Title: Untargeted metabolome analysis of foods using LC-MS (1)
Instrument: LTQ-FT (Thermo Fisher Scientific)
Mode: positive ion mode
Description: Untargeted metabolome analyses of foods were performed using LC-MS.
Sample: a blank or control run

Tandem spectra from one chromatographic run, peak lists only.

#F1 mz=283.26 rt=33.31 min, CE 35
265.23,100
133.12,24
247.27,23
109.04,18
176.93,14
83.18,14
149.04,12
239.38,7
128.92,6
241.90,6
212.98,6
157.00,5
155.19,5
241.24,4
125.00,3
134.85,3
94.71,3
165.18,3

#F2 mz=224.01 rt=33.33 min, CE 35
182.94,100
207.00,18
200.75,5
204.22,2
181.01,2

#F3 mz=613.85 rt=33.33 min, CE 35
583.20,100
604.87,70
484.19,29

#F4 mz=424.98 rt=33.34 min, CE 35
383.95,100
407.24,96
382.99,86
397.07,58
392.52,52
401.27,42
393.24,19

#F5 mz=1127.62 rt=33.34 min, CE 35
519.38,100

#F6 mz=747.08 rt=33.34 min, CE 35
728.15,100
607.99,82
622.83,43
646.43,31

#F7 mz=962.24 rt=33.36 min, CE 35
355.43,100

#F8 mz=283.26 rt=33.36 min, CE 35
265.29,100
247.24,26
241.96,19
241.07,7
177.14,6
108.89,5
227.14,5
132.87,5
135.15,5
94.85,5
225.05,4
213.26,4
199.06,4
204.99,4
183.00,3
149.07,3
163.09,3
181.14,2

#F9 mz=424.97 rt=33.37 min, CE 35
410.00,100
407.16,36
282.41,32

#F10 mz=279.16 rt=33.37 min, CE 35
204.66,100
149.11,49
233.29,25
261.26,17
101.09,17
167.04,14
238.40,13
188.62,10
220.00,6
220.97,4

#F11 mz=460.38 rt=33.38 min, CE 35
294.74,100
443.16,66
419.03,64
422.21,50

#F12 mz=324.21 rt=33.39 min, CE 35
268.22,100
